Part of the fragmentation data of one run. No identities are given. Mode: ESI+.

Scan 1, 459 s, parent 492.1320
369.1172 <0.018>
397.1138 <0.008>
398.1158 <0.117>
399.1204 <0.021>
416.1275 <0.017>
417.1323 <0.007>
426.1106 <0.013>
427.1145 <0.263>
428.1180 <0.045>
429.1170 <0.013>
444.1214 <0.034>
445.1246 <0.546>
446.1277 <0.081>
447.1257 <0.024>
456.1130 <0.046>
473.1206 <0.011>
474.1230 <0.176>
475.1254 <0.026>
476.1208 <0.006>
492.1331 <1.000>

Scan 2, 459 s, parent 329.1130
70.0644 <0.030>
225.1135 <0.036>
253.1067 <0.963>
254.1102 <0.865>
255.1114 <0.084>
264.0939 <0.101>
282.1043 <0.083>
311.1037 <0.498>
312.1049 <0.043>
329.1136 <1.000>

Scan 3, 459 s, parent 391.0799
212.0645 <0.037>
239.0786 <0.029>
255.0395 <0.033>
269.0870 <0.090>
282.0946 <0.037>
296.0703 <0.090>
297.0764 <0.171>
298.0839 <0.146>
312.0460 <0.041>
315.0729 <0.213>
326.0632 <0.133>
327.0706 <0.041>
343.0691 <0.053>
343.1269 <0.027>
344.0724 <0.951>
345.0750 <0.054>
346.0688 <0.047>
373.0699 <0.466>
391.0808 <1.000>

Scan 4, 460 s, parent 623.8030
70.0640 <0.094>
84.0435 <0.022>
86.0954 <0.033>
101.0700 <0.022>
120.0804 <0.028>
148.0601 <0.022>
171.1490 <0.025>
188.0547 <0.032>
199.1438 <0.025>
222.0432 <0.285>
245.1136 <0.577>
246.1155 <0.077>
342.1812 <0.043>
455.2661 <0.041>
477.9884 <0.031>
513.2867 <0.020>
513.7867 <0.019>
540.0084 <0.070>
583.3242 <0.023>
622.0281 <1.000>
623.8066 <0.062>

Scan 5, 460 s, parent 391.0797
212.0663 <0.043>
239.0792 <0.034>
255.0380 <0.030>
267.0692 <0.032>
268.0800 <0.036>
269.0862 <0.085>
281.0857 <0.034>
287.0796 <0.034>
296.0688 <0.085>
297.0766 <0.211>
298.0832 <0.142>
300.0504 <0.028>
311.0403 <0.030>
312.0455 <0.035>
314.1319 <0.028>
315.0739 <0.246>
326.0625 <0.154>
327.0724 <0.039>
343.0703 <0.038>
343.1266 <0.035>
344.0718 <1.000>
344.1323 <0.063>
345.0715 <0.056>
346.0697 <0.049>
373.0700 <0.392>
374.0672 <0.032>
389.1356 <0.032>
391.0807 <0.808>

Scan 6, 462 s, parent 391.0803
212.0651 <0.033>
239.0786 <0.032>
240.0849 <0.026>
255.0379 <0.027>
267.0715 <0.027>
268.0797 <0.042>
269.0865 <0.084>
287.0793 <0.038>
296.0703 <0.096>
297.0764 <0.213>
298.0851 <0.146>
312.0460 <0.050>
314.1303 <0.026>
315.0747 <0.262>
326.0620 <0.165>
327.0773 <0.037>
343.0694 <0.059>
343.1273 <0.066>
344.0723 <1.000>
344.1343 <0.095>
345.0729 <0.057>
346.0694 <0.066>
361.1384 <0.036>
372.0680 <0.028>
372.1274 <0.029>
373.0707 <0.410>
389.1350 <0.040>
391.0801 <0.785>

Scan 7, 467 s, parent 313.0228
127.0356 <0.046>
160.0142 <0.147>
161.0238 <0.059>
162.0300 <0.059>
174.0388 <0.049>
175.0395 <0.143>
189.0135 <0.127>
190.0191 <0.064>
192.9959 <0.050>
206.9697 <0.271>
208.0182 <0.522>
218.0111 <0.144>
221.9928 <0.246>
232.0265 <0.049>
235.9676 <0.259>
237.0168 <0.820>
238.0175 <0.048>
239.0131 <0.052>
249.9848 <0.066>
250.9911 <0.646>
252.9877 <0.046>
265.0179 <0.056>
266.0146 <0.501>
279.9898 <0.266>
295.0130 <1.000>
296.0146 <0.066>
297.0087 <0.054>
313.0247 <0.053>

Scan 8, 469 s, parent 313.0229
88.0201 <0.044>
160.0149 <0.121>
161.0232 <0.062>
162.0302 <0.072>
175.0385 <0.125>
189.0130 <0.159>
190.0205 <0.043>
192.9941 <0.051>
206.9697 <0.265>
208.0182 <0.497>
218.0117 <0.122>
221.9925 <0.193>
232.0278 <0.045>
235.9679 <0.252>
237.0169 <0.824>
238.0195 <0.046>
239.0134 <0.051>
249.9850 <0.097>
250.9913 <0.620>
252.9864 <0.046>
265.0176 <0.043>
266.0149 <0.588>
268.0113 <0.040>
279.9897 <0.221>
295.0129 <1.000>
296.0161 <0.068>
297.0090 <0.072>
313.0230 <0.059>

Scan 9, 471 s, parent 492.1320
340.1186 <0.017>
354.1004 <0.009>
355.1058 <0.052>
356.1083 <0.007>
368.1120 <0.007>
369.1176 <0.054>
370.1202 <0.009>
397.1105 <0.045>
398.1155 <0.499>
399.1180 <0.067>
400.1134 <0.017>
415.1187 <0.007>
416.1259 <0.008>
426.1111 <0.023>
427.1137 <0.396>
428.1158 <0.049>
429.1122 <0.015>
444.1207 <0.037>
445.1244 <0.578>
446.1263 <0.072>
447.1230 <0.024>
474.1229 <0.025>
492.1327 <1.000>

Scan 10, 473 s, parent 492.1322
340.1198 <0.020>
354.0999 <0.012>
355.1059 <0.056>
369.1173 <0.061>
370.1213 <0.009>
397.1112 <0.047>
398.1157 <0.571>
399.1190 <0.077>
400.1146 <0.023>
416.1263 <0.010>
426.1103 <0.027>
427.1142 <0.441>
428.1165 <0.052>
429.1137 <0.017>
444.1205 <0.040>
445.1248 <0.646>
446.1270 <0.083>
447.1233 <0.022>
474.1236 <0.029>
492.1332 <1.000>

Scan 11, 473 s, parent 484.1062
117.0899 <0.101>
175.1330 <0.048>
268.0312 <0.063>
349.0853 <0.039>
391.0922 <0.442>
392.0953 <0.097>
419.0878 <0.161>
420.0907 <0.219>
437.0985 <0.209>
438.1026 <0.283>
439.1038 <0.055>
484.1062 <1.000>

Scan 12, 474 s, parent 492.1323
340.1178 <0.017>
354.0986 <0.009>
355.1057 <0.059>
356.1074 <0.009>
368.1120 <0.008>
369.1180 <0.058>
370.1209 <0.008>
397.1108 <0.047>
398.1155 <0.533>
399.1169 <0.064>
400.1128 <0.022>
415.1191 <0.008>
416.1275 <0.010>
426.1115 <0.026>
427.1136 <0.414>
428.1152 <0.050>
429.1140 <0.016>
444.1211 <0.038>
445.1240 <0.617>
446.1265 <0.085>
447.1213 <0.022>
474.1223 <0.032>
492.1319 <1.000>

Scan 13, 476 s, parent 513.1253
215.1266 <0.030>
420.1274 <0.051>
424.1094 <0.063>
451.0933 <0.057>
452.1028 <0.065>
453.1088 <0.127>
465.1211 <0.049>
466.1259 <0.050>
480.0903 <0.060>
513.1248 <1.000>

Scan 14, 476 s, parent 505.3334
268.0288 <0.041>
395.9964 <0.059>
411.0195 <0.064>
426.0429 <0.188>
505.3330 <1.000>

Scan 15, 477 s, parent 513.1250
420.1282 <0.056>
424.1104 <0.045>
434.1452 <0.044>
436.1067 <0.029>
451.0937 <0.079>
452.1010 <0.045>
453.1093 <0.114>
465.1236 <0.042>
466.1258 <0.046>
480.0894 <0.041>
495.1159 <0.034>
513.1245 <1.000>

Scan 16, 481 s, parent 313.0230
160.0144 <0.121>
161.0228 <0.058>
162.0302 <0.058>
175.0387 <0.150>
189.0128 <0.161>
192.9947 <0.067>
204.0357 <0.046>
206.0124 <0.051>
206.9695 <0.334>
208.0180 <0.517>
218.0112 <0.147>
219.0186 <0.044>
221.9928 <0.244>
232.0262 <0.047>
235.9674 <0.283>
237.0161 <0.845>
238.0186 <0.042>
239.0123 <0.059>
249.9844 <0.118>
250.9911 <0.730>
252.9871 <0.051>
265.0184 <0.044>
266.0146 <0.570>
279.9894 <0.231>
295.0125 <1.000>
296.0138 <0.053>
297.0085 <0.077>
313.0233 <0.072>

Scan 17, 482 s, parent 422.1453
360.1133 <0.097>
362.1279 <0.055>
374.1411 <0.064>
407.1215 <0.121>
422.1448 <1.000>

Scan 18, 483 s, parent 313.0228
160.0148 <0.108>
161.0229 <0.058>
162.0304 <0.057>
175.0385 <0.101>
189.0135 <0.133>
190.0200 <0.039>
192.9942 <0.047>
204.0365 <0.039>
206.9696 <0.290>
208.0182 <0.450>
218.0112 <0.132>
219.0193 <0.041>
221.9930 <0.191>
232.0267 <0.039>
235.9678 <0.233>
237.0165 <0.758>
238.0189 <0.041>
239.0126 <0.060>
249.9849 <0.092>
250.9911 <0.597>
252.9873 <0.049>
265.0181 <0.045>
266.0148 <0.566>
279.9897 <0.218>
295.0128 <1.000>
296.0138 <0.059>
297.0097 <0.068>
313.0243 <0.063>

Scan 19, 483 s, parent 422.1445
331.1143 <0.052>
360.1142 <0.057>
362.1273 <0.082>
374.1426 <0.073>
403.1392 <0.060>
407.1224 <0.126>
422.1450 <1.000>

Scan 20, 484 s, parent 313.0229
88.0200 <0.047>
160.0152 <0.142>
161.0232 <0.052>
162.0309 <0.072>
175.0392 <0.155>
189.0135 <0.163>
192.9953 <0.051>
204.0367 <0.051>
206.0129 <0.053>
206.9702 <0.345>
208.0185 <0.572>
218.0116 <0.166>
221.9937 <0.251>
232.0278 <0.045>
235.9683 <0.281>
237.0167 <0.862>
238.0181 <0.048>
239.0129 <0.070>
249.9846 <0.117>
250.9915 <0.756>
252.9884 <0.050>
265.0175 <0.047>
266.0149 <0.577>
279.9900 <0.245>
295.0134 <1.000>
296.0158 <0.063>
297.0092 <0.064>
313.0242 <0.064>

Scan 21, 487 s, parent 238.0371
117.0637 <0.074>
132.0372 <0.050>
143.0251 <0.046>
145.0417 <0.061>
161.0365 <0.126>
162.0425 <0.092>
178.9919 <0.049>
190.0341 <0.142>
191.0418 <0.075>
207.9905 <0.228>
208.0282 <0.090>
236.0211 <0.081>
238.0375 <1.000>

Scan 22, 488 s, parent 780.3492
70.0640 <0.076>
86.0955 <0.029>
116.0698 <0.106>
183.1487 <0.335>
184.1517 <0.032>
211.1439 <0.274>
212.1465 <0.031>
229.1556 <0.059>
234.0338 <0.031>
266.0684 <0.013>
267.0771 <0.025>
295.0714 <0.034>
299.0488 <0.031>
313.0694 <0.024>
314.0717 <1.000>
315.0724 <0.100>
316.0691 <0.069>
326.0719 <0.017>
326.2072 <0.062>
327.2132 <0.016>
342.0659 <0.143>
343.0694 <0.021>
427.1548 <0.033>
455.1523 <0.073>
456.1532 <0.014>
665.2858 <0.023>
780.3493 <0.624>

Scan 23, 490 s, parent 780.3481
70.0640 <0.080>
86.0961 <0.015>
116.0704 <0.107>
183.1491 <0.350>
184.1523 <0.038>
211.1441 <0.291>
212.1477 <0.029>
229.1545 <0.057>
234.0343 <0.023>
267.0785 <0.024>
268.0856 <0.014>
295.0721 <0.038>
299.0494 <0.026>
313.0700 <0.027>
314.0724 <1.000>
315.0750 <0.094>
316.0689 <0.064>
326.0715 <0.015>
326.2076 <0.066>
342.0674 <0.161>
343.0683 <0.014>
427.1570 <0.041>
455.1514 <0.090>
456.1530 <0.014>
665.2883 <0.023>
780.3502 <0.639>

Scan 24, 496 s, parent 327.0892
105.0332 <0.469>
173.0356 <0.053>
188.0979 <0.077>
202.0341 <0.675>
203.0781 <0.059>
217.0954 <0.371>
220.0457 <0.136>
232.0801 <0.185>
233.0866 <0.309>
234.0933 <0.372>
246.0938 <0.427>
280.0815 <1.000>
281.0846 <0.127>
309.0794 <0.579>
310.0831 <0.070>

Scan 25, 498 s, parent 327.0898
77.0380 <0.044>
105.0329 <0.366>
106.0362 <0.064>
132.0367 <0.048>
139.0479 <0.058>
173.0365 <0.052>
174.0407 <0.050>
187.0105 <0.066>
188.0960 <0.068>
202.0337 <0.521>
203.0777 <0.044>
217.0949 <0.276>
220.0444 <0.090>
232.0780 <0.152>
233.0856 <0.362>
234.0930 <0.423>
246.0935 <0.408>
280.0811 <1.000>
281.0849 <0.069>
309.0797 <0.541>
310.0838 <0.065>

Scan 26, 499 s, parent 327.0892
105.0329 <0.371>
132.0373 <0.059>
145.0395 <0.053>
173.0349 <0.094>
187.0115 <0.060>
188.0964 <0.071>
202.0341 <0.483>
203.0798 <0.061>
217.0954 <0.297>
232.0791 <0.158>
233.0863 <0.291>
234.0938 <0.379>
246.0935 <0.365>
280.0817 <1.000>
309.0797 <0.556>

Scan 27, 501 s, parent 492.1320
400.1302 <0.036>
427.1135 <0.076>
444.1210 <0.057>
445.1249 <1.000>
446.1298 <0.123>
474.1235 <0.168>
492.1337 <0.814>

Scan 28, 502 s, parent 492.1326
355.1050 <0.013>
369.1169 <0.011>
398.1161 <0.025>
399.1213 <0.016>
400.1309 <0.033>
427.1136 <0.087>
444.1198 <0.052>
445.1241 <1.000>
446.1258 <0.126>
447.1205 <0.027>
474.1217 <0.075>
475.1223 <0.011>
492.1324 <0.549>

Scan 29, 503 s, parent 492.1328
355.1060 <0.011>
398.1147 <0.038>
399.1240 <0.015>
400.1315 <0.030>
427.1141 <0.113>
428.1121 <0.015>
444.1215 <0.052>
445.1246 <1.000>
446.1251 <0.123>
447.1227 <0.040>
474.1220 <0.089>
492.1320 <0.532>

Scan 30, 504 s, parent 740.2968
70.0642 <0.204>
205.0439 <0.131>
217.1336 <0.195>
218.1365 <0.037>
219.0195 <0.035>
220.0257 <0.022>
229.1541 <1.000>
230.1576 <0.109>
234.0425 <0.196>
245.1280 <0.098>
253.0074 <0.041>
267.0264 <0.025>
268.0305 <0.812>
269.0317 <0.038>
270.0266 <0.081>
337.0876 <0.029>
376.2224 <0.043>
473.2754 <0.040>
740.2974 <0.749>

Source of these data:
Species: Burkholderia cenocepacia
Instrument: impact II
Preparation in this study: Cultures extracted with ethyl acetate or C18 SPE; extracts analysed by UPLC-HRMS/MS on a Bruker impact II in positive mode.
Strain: J2315
Extract: C18 SPE
Medium: M9 minimal medium
Method: positive mode, impact II
Genotype: wild type
Study: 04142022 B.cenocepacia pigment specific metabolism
